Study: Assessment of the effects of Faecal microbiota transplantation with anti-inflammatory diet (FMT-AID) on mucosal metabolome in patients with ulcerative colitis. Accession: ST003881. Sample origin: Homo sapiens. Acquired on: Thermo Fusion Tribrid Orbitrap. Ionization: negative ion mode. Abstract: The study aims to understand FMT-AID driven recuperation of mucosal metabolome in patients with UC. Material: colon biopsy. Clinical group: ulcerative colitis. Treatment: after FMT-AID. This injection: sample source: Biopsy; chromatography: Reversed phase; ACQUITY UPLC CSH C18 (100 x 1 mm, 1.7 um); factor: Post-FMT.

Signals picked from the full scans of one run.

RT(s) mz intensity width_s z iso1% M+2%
129 269.0242 8.7e3 9 - - -
129 156.9634 8.7e3 39 - - -
129 268.9593 8.6e3 12 - - -
129 175.0724 7.8e3 7 - - -
129 125.0355 7.6e3 27 - - -
129 139.0399 7.3e3 78 - - -
129 187.8887 6.8e3 25 - - -
131 71.0137 7.3e4 27 - - -
131 185.0067 4.3e4 14 - - -
131 247.0937 3.5e4 20 - - -
131 200.9718 1.9e4 14 - - -
131 206.9888 1.7e4 14 - - -
131 271.0574 1.5e4 28 - - -
131 312.9492 1.2e4 21 - - -
131 280.9893 1.2e4 21 - - -
131 212.9807 1.2e4 20 - - -
131 236.9688 1.0e4 11 - - -
131 148.9620 1.0e4 59 - - -
131 231.0148 9.2e3 12 - - -
131 297.9548 7.9e3 16 - - -
131 255.0124 7.2e3 9 - - -
132 182.9911 9.3e4 28 - - -
132 261.9419 2.0e4 16 - - -
132 250.9787 1.8e4 23 - - -
132 114.9897 1.2e4 11 - - -
132 234.9531 9.3e3 28 - - -
132 443.1074 9.2e3 18 - - -
132 118.0508 7.2e3 18 - - -
132 142.9248 7.2e3 27 - - -
132 85.0293 6.8e3 21 - - -
134 214.0218 8.1e4 18 - - -
134 188.0564 6.2e4 18 - - -
134 250.9516 3.2e4 14 - - -
134 244.9617 2.7e4 28 - - -
134 289.0193 1.3e4 16 - - -
134 305.9317 1.3e4 28 - - -
134 277.9368 1.0e4 21 - - -
134 291.0350 9.8e3 7 - - -
134 151.0477 9.4e3 9 - - -
134 351.0714 6.5e3 7 - - -
134 112.0515 6.4e3 7 - - -
134 142.9289 5.4e3 23 - - -
136 152.0231 4.2e4 14 - - -
136 280.9842 3.4e4 12 - - -
136 287.0012 2.2e4 16 - - -
136 270.9757 2.1e4 12 - - -
136 303.0597 1.9e4 11 - - -
136 249.0031 1.7e4 14 - - -
136 108.0202 1.7e4 12 - - -
136 325.0414 1.4e4 7 - - -
136 150.0182 1.1e4 9 - - -
136 188.8876 9.5e3 106 - - -
136 267.0373 8.3e3 14 - - -
136 102.9332 7.7e3 16 - - -
136 348.9715 7.0e3 7 - - -
138 395.0959 4.2e4 12 - - -
138 236.0039 2.7e4 14 - - -
138 151.0052 1.9e4 12 - - -
138 280.0690 1.7e4 28 - - -
138 159.8938 1.2e4 256 - - -
138 290.9445 1.1e4 12 - - -
138 302.0503 9.4e3 9 - - -
138 341.9997 6.3e3 14 - - -
138 220.9088 6.0e3 18 - - -
140 248.9096 8.1e3 60 - - -
140 161.8939 7.6e3 20 - - -
140 113.0606 7.0e3 20 - - -
141 372.1051 4.5e4 16 1 19 -
141 147.0662 1.7e4 25 - - -
141 196.9855 1.5e4 60 - - -
141 105.9603 1.0e4 110 - - -
141 144.0301 9.2e3 71 - - -
141 146.0458 5.6e3 25 - - -
143 91.0133 3.7e4 12 - - -
143 166.0145 2.5e4 110 - - -
143 197.0316 6.9e3 48 - - -
143 114.0559 6.2e3 11 - - -
147 247.9626 4.2e4 23 - - -
147 232.9981 3.3e4 21 - - -
147 316.0416 3.0e4 20 - - -
147 175.0247 2.2e4 14 - - -
147 221.0820 8.4e3 89 - - -
147 456.0840 7.6e3 7 - - -
147 384.0291 6.3e3 11 - - -
147 420.2506 6.1e3 12 - - -
148 171.0274 7.7e4 21 - - -
148 180.0666 6.2e4 30 - - -
148 198.0384 3.5e4 14 - - -
148 310.0247 2.1e4 27 - - -
148 347.1098 1.8e4 14 - - -
148 140.0352 1.5e4 506 - - -
148 185.9626 1.3e4 30 - - -
148 324.9889 1.2e4 25 - - -
148 378.0121 1.1e4 18 - - -
148 196.0615 8.7e3 39 - - -
148 297.9451 8.5e3 20 - - -
148 370.9953 7.7e3 25 - - -
148 172.0615 6.6e3 20 - - -
150 189.0404 9.0e4 14 - - -
150 88.9879 7.4e4 114 - - -
